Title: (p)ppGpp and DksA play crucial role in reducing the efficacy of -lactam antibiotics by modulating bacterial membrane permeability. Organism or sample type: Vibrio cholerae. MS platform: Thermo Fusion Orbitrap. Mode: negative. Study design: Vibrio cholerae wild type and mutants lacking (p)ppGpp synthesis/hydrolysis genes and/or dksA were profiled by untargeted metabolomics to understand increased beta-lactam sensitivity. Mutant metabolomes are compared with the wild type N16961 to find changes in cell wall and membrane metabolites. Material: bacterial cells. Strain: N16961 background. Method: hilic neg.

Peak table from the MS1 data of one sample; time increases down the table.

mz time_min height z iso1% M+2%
180.840 21.37 5.1e3 - - -
380.709 21.37 4.7e3 - - -
544.599 21.40 6.1e3 - - -
644.499 21.40 4.8e3 - - -
219.175 21.40 4.7e3 - - -
480.677 21.43 6.9e3 - - -
398.731 21.43 5.4e3 - - -
584.534 21.43 4.7e3 - - -
396.677 21.46 2.2e4 - - -
472.607 21.46 1.5e4 - - -
127.001 21.49 4.2e4 - - -
470.609 21.49 1.7e4 - - -
324.742 21.49 1.6e4 - - -
338.775 21.49 1.1e4 - - -
178.843 21.49 6.4e3 - - -
646.497 21.49 5.1e3 - - -
572.581 21.49 5.1e3 - - -
566.589 21.49 4.9e3 - - -
546.539 21.52 1.2e4 - - -
548.537 21.52 8.3e3 - - -
154.947 21.52 6.9e3 - - -
151.061 21.52 5.9e3 - - -
400.672 21.52 5.2e3 - - -
684.451 21.52 4.8e3 - - -
568.586 21.55 8.1e3 - - -
532.563 21.55 6.1e3 - - -
460.657 21.55 5.9e3 - - -
378.705 21.55 5.7e3 - - -
264.914 21.55 4.9e3 - - -
328.901 21.58 5.9e3 - - -
169.877 21.63 6.8e3 - - -
750.367 21.63 5.0e3 - - -
159.103 21.63 4.7e3 - - -
394.679 21.69 1.1e4 - - -
474.604 21.69 8.4e3 - - -
736.391 21.69 5.1e3 - - -
92.933 21.69 4.7e3 - - -
110.036 21.72 5.6e3 - - -
291.027 21.72 5.1e3 - - -
300.754 21.75 9.7e3 - - -
